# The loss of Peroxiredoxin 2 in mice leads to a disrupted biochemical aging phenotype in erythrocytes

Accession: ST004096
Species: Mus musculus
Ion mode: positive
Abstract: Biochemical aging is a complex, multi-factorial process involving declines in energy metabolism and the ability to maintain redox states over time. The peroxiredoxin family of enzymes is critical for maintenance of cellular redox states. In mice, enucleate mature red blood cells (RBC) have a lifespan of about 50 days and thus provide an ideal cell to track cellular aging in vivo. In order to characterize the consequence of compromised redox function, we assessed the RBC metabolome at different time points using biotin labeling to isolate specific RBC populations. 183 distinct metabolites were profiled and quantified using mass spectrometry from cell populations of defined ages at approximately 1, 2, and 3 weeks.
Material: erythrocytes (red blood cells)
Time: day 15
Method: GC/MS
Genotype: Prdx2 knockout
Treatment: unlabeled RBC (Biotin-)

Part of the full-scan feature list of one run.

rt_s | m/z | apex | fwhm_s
898 | 314.0 | 6.4e4 | 2
898 | 357.1 | 6.4e4 | 2
899 | 280.2 | 1.2e5 | 2
899 | 204.4 | 1.1e5 | 5
899 | 268.1 | 6.4e4 | 4
899 | 340.2 | 1.0e5 | 2
899 | 328.1 | 7.9e4 | 2
899 | 210.2 | 7.8e4 | 2
899 | 429.1 | 1.7e5 | 7
899 | 339.1 | 7.0e4 | 1
900 | 131.1 | 8.9e4 | 2
900 | 503.3 | 6.8e4 | 1
900 | 115.2 | 6.7e4 | 3
900 | 79.1 | 6.4e4 | 2
900 | 72.5 | 2.8e5 | 4
900 | 94.8 | 8.9e4 | 1
900 | 132.1 | 8.8e4 | 3
900 | 97.3 | 7.6e4 | 1
900 | 189.2 | 6.9e4 | 2
900 | 72.0 | 1.1e5 | 2
900 | 57.1 | 1.0e5 | 1
900 | 119.4 | 9.1e4 | 2
900 | 71.2 | 7.6e4 | 2
900 | 105.0 | 7.5e4 | 2
900 | 197.2 | 7.4e4 | 3
900 | 69.1 | 7.0e4 | 3
900 | 121.1 | 7.0e4 | 2
900 | 81.1 | 6.9e4 | 2
901 | 129.2 | 1.4e5 | 2
901 | 119.0 | 1.1e5 | 3
901 | 163.0 | 8.7e4 | 1
901 | 55.1 | 7.9e4 | 11
901 | 203.8 | 7.2e4 | 1
901 | 220.7 | 9.2e4 | 4
901 | 268.1 | 6.4e4 | 4
901 | 117.0 | 1.0e5 | 1
901 | 103.4 | 7.7e4 | 1
901 | 299.2 | 7.3e4 | 4
901 | 295.2 | 7.2e4 | 3
901 | 165.0 | 6.6e4 | 3
901 | 293.0 | 8.8e4 | 1
901 | 196.8 | 7.1e4 | 1
902 | 280.3 | 1.2e5 | 2
902 | 429.5 | 6.9e4 | 1
902 | 251.1 | 1.1e5 | 4
902 | 325.3 | 9.8e4 | 2
902 | 204.9 | 8.6e4 | 1
902 | 70.2 | 6.5e4 | 1
902 | 78.1 | 6.4e4 | 8
903 | 265.1 | 1.5e5 | 5
903 | 194.1 | 7.1e4 | 2
903 | 211.1 | 6.5e4 | 2
903 | 430.1 | 9.2e4 | 2
903 | 222.1 | 7.7e4 | 3
903 | 329.1 | 7.0e4 | 2
903 | 149.1 | 1.3e5 | 5
903 | 313.2 | 8.9e4 | 2
903 | 96.6 | 8.2e4 | 2
903 | 145.3 | 7.9e4 | 5
903 | 132.2 | 7.8e4 | 2
903 | 219.1 | 7.0e4 | 4
903 | 190.3 | 6.9e4 | 3
903 | 266.5 | 6.8e4 | 1
904 | 402.1 | 6.3e4 | 1
904 | 295.1 | 7.7e4 | 2
904 | 116.9 | 6.3e4 | 2
904 | 93.1 | 8.2e4 | 1
904 | 204.6 | 7.9e4 | 3
905 | 96.3 | 9.3e4 | 2
905 | 253.2 | 8.4e4 | 3
905 | 340.2 | 7.1e4 | 1
905 | 103.0 | 6.7e4 | 3
905 | 249.1 | 1.1e5 | 3
905 | 328.1 | 6.5e4 | 3
906 | 430.3 | 1.1e5 | 2
906 | 134.4 | 7.7e4 | 1
906 | 266.1 | 6.7e4 | 3
906 | 146.1 | 9.3e4 | 2
906 | 269.0 | 1.0e5 | 1
906 | 428.7 | 7.6e4 | 1
907 | 93.1 | 7.2e4 | 2
907 | 327.0 | 1.6e5 | 7
907 | 210.1 | 8.7e4 | 2
907 | 95.3 | 1.1e5 | 2
907 | 339.8 | 7.8e4 | 3
907 | 192.1 | 1.4e5 | 5
908 | 146.4 | 1.3e5 | 1
908 | 355.4 | 1.3e5 | 2
908 | 266.4 | 8.0e4 | 2
908 | 356.2 | 7.0e4 | 4
908 | 190.2 | 7.0e4 | 2
908 | 87.4 | 6.6e4 | 2
908 | 325.0 | 2.1e5 | 16
908 | 210.1 | 8.8e4 | 5
909 | 96.3 | 1.6e5 | 3
909 | 354.5 | 9.8e4 | 5
909 | 204.1 | 9.2e4 | 6
909 | 205.2 | 2.0e5 | 11
909 | 340.3 | 6.8e4 | 2
910 | 295.0 | 6.7e4 | 5
910 | 177.1 | 1.2e5 | 5
910 | 194.0 | 7.6e4 | 1
910 | 249.2 | 7.4e4 | 4
910 | 146.6 | 1.6e5 | 1
910 | 221.3 | 1.2e5 | 2
910 | 355.6 | 1.2e5 | 2
911 | 284.0 | 8.0e4 | 2
911 | 327.9 | 6.4e4 | 4
911 | 251.0 | 1.1e5 | 4
911 | 162.4 | 6.9e4 | 2
911 | 68.9 | 6.6e4 | 1
911 | 428.9 | 9.3e4 | 2
911 | 343.1 | 1.5e5 | 6
911 | 326.3 | 8.3e4 | 2
911 | 176.0 | 8.1e4 | 3
912 | 190.5 | 1.0e5 | 3
912 | 135.2 | 9.2e4 | 7
912 | 284.3 | 7.4e4 | 2
912 | 118.7 | 6.6e4 | 2
912 | 285.1 | 7.3e4 | 4
912 | 341.9 | 1.7e5 | 3
912 | 249.1 | 1.1e5 | 2
912 | 59.2 | 1.0e5 | 2
912 | 197.2 | 7.8e4 | 6
913 | 325.3 | 1.0e5 | 2
913 | 328.1 | 8.3e4 | 1
913 | 132.7 | 7.7e4 | 1
913 | 268.2 | 7.5e4 | 3
913 | 356.2 | 9.2e4 | 1
913 | 339.4 | 9.1e4 | 2
914 | 219.1 | 7.5e4 | 2
914 | 295.1 | 6.6e4 | 2
914 | 401.3 | 9.0e4 | 1
914 | 146.1 | 8.1e4 | 3
914 | 252.9 | 6.4e4 | 2
914 | 204.0 | 9.2e4 | 3
915 | 280.0 | 1.1e5 | 2
915 | 118.6 | 6.6e4 | 3
915 | 326.8 | 1.7e5 | 2
915 | 357.2 | 8.7e4 | 3
915 | 223.0 | 6.6e4 | 2
915 | 428.7 | 9.7e4 | 3
915 | 132.6 | 8.8e4 | 1
915 | 416.3 | 6.3e4 | 1
915 | 399.1 | 6.3e4 | 2
915 | 129.0 | 7.1e4 | 1
915 | 431.3 | 7.1e4 | 1
915 | 324.6 | 9.8e4 | 1
916 | 220.9 | 1.3e5 | 4
916 | 190.1 | 6.7e4 | 2
917 | 429.4 | 1.3e5 | 4
917 | 280.3 | 1.2e5 | 1
917 | 415.1 | 9.2e4 | 2
917 | 71.2 | 6.8e4 | 3
917 | 206.2 | 3.0e5 | 4
917 | 176.4 | 8.8e4 | 2
917 | 135.2 | 8.8e4 | 2
918 | 190.5 | 1.1e5 | 3
918 | 340.0 | 8.5e4 | 2
918 | 264.9 | 1.2e5 | 3
918 | 189.1 | 7.6e4 | 3
919 | 75.5 | 6.6e4 | 1
919 | 57.1 | 6.5e4 | 3
919 | 96.1 | 2.5e5 | 4
919 | 324.5 | 8.4e4 | 3
919 | 266.3 | 6.5e4 | 2
919 | 95.0 | 7.7e4 | 1
920 | 194.1 | 7.0e4 | 2
921 | 132.8 | 1.8e5 | 3
921 | 96.8 | 8.1e4 | 1
921 | 117.1 | 1.1e5 | 2
921 | 131.9 | 6.8e4 | 2
921 | 72.1 | 2.3e5 | 2
921 | 356.2 | 7.2e4 | 3
921 | 279.6 | 1.0e5 | 2
921 | 204.5 | 9.9e4 | 3
921 | 121.1 | 7.0e4 | 5
921 | 253.3 | 6.7e4 | 3
921 | 134.2 | 8.8e4 | 3
921 | 266.4 | 6.8e4 | 2
922 | 251.2 | 7.5e4 | 3
922 | 279.2 | 7.4e4 | 2
922 | 165.0 | 6.9e4 | 2
922 | 118.9 | 9.0e4 | 5
922 | 179.0 | 7.5e4 | 2
923 | 131.1 | 9.6e4 | 5
923 | 356.2 | 1.0e5 | 1
923 | 219.2 | 8.7e4 | 1
923 | 163.0 | 7.8e4 | 1
923 | 280.4 | 1.4e5 | 3
923 | 429.4 | 1.3e5 | 3
924 | 416.2 | 6.5e4 | 3
924 | 197.2 | 9.0e4 | 3
924 | 77.2 | 6.5e4 | 2
924 | 210.2 | 6.3e4 | 5
924 | 354.6 | 7.4e4 | 3
924 | 115.0 | 7.4e4 | 2
924 | 357.2 | 6.9e4 | 2
924 | 204.1 | 6.7e4 | 3
924 | 249.1 | 1.2e5 | 5
